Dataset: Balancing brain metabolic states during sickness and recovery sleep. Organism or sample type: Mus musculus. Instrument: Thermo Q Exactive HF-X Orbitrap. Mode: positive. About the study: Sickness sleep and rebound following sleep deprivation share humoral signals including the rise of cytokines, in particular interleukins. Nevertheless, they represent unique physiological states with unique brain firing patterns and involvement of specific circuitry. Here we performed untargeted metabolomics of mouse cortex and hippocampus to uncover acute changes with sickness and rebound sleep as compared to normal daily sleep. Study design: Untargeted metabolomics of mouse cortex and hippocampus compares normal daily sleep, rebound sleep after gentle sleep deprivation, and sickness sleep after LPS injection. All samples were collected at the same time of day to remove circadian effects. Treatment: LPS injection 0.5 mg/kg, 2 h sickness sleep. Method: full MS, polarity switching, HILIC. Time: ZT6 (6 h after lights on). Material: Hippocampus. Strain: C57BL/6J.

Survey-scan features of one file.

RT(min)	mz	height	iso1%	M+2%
9.29	177.055	1.3e6	-	-
9.29	184.061	1.1e6	-	-
9.29	358.011	6.5e5	-	-
9.29	355.284	6.3e5	-	-
9.29	310.113	6.2e5	-	-
9.29	123.117	6.0e5	-	-
9.29	488.394	4.0e5	-	-
9.31	158.047	2.5e6	-	-
9.31	423.074	1.3e6	-	-
9.31	345.105	1.0e6	-	-
9.31	323.108	7.3e5	-	-
9.31	263.050	6.6e5	-	-
9.31	359.121	4.8e5	-	-
9.31	172.116	4.6e5	-	-
9.33	176.073	5.7e6	9	-
9.33	98.024	5.3e6	-	-
9.33	134.048	3.9e6	-	-
9.33	134.032	3.5e6	-	-
9.33	351.103	3.5e6	-	-
9.33	134.056	2.5e6	-	-
9.33	144.065	2.4e6	-	-
9.33	176.064	2.4e6	-	-
9.33	176.046	2.3e6	-	-
9.33	455.064	1.5e6	-	-
9.33	439.104	1.1e6	-	-
9.33	134.037	1.0e6	-	-
9.33	134.050	1.0e6	-	-
9.33	176.737	7.1e5	-	-
9.33	175.071	6.7e5	-	-
9.33	355.069	5.8e5	-	-
9.33	384.008	4.3e5	-	-
9.33	254.019	4.1e5	-	-
9.35	198.052	2.5e6	-	-
9.35	138.058	1.9e6	-	-
9.35	193.082	1.7e6	-	-
9.35	176.069	1.4e6	-	-
9.35	176.044	1.3e6	-	-
9.35	157.061	1.0e6	-	-
9.35	159.042	7.1e5	-	-
9.35	111.055	5.7e5	-	-
9.35	175.378	5.7e5	-	-
9.35	230.991	5.6e5	-	-
9.36	139.055	5.9e6	-	-
9.36	110.057	5.9e6	-	-
9.36	251.087	5.3e6	11	-
9.36	70.029	3.4e6	-	-
9.36	176.076	2.1e6	-	-
9.36	373.085	1.3e6	-	-
9.36	185.079	8.9e5	-	-
9.36	320.036	8.7e5	-	-
9.36	106.041	8.3e5	-	-
9.36	106.059	8.2e5	-	-
9.36	285.105	6.7e5	-	-
9.36	544.456	6.5e5	-	-
9.36	314.103	6.5e5	-	-
9.36	98.060	5.1e5	-	-
9.36	121.086	2.9e5	-	-
9.38	83.060	2.6e6	-	-
9.38	214.011	2.2e6	-	-
9.38	79.043	8.8e5	-	-
9.38	99.008	7.0e5	-	-
9.38	453.100	5.9e5	-	-
9.38	209.103	5.1e5	-	-
9.38	242.059	4.5e5	-	-
9.38	185.153	3.1e5	-	-
9.40	118.061	5.2e6	-	-
9.40	134.042	4.0e6	-	-
9.40	238.045	3.0e6	-	-
9.40	210.087	2.1e6	-	-
9.40	159.157	1.4e6	-	-
9.40	228.111	7.5e5	-	-
9.40	252.107	6.9e5	-	-
9.40	310.008	5.1e5	-	-
9.40	294.040	4.0e5	-	-
9.42	171.113	5.3e6	-	-
9.42	168.044	1.3e6	-	-
9.42	114.061	9.4e5	-	-
9.42	275.052	8.9e5	-	-
9.42	309.129	8.0e5	-	-
9.42	181.108	7.3e5	-	-
9.42	323.002	6.5e5	-	-
9.42	340.027	5.8e5	-	-
9.42	198.953	3.0e5	-	-
9.42	113.060	2.8e5	-	-
9.44	325.106	6.0e5	-	-
9.44	150.076	5.4e5	-	-
9.44	116.143	5.1e5	-	-
9.44	476.160	4.1e5	-	-
9.44	159.065	3.0e5	-	-
9.46	212.089	6.4e5	-	-
9.46	252.072	5.7e5	-	-
9.46	166.097	5.4e5	-	-
9.46	212.071	4.9e5	-	-
9.46	395.161	4.4e5	-	-
9.46	396.062	2.9e5	-	-
9.48	306.058	6.0e6	8	-
9.48	384.114	3.6e6	14	-
9.48	249.063	1.7e6	-	-
9.48	278.063	1.5e6	-	-
9.48	164.092	1.1e6	-	-
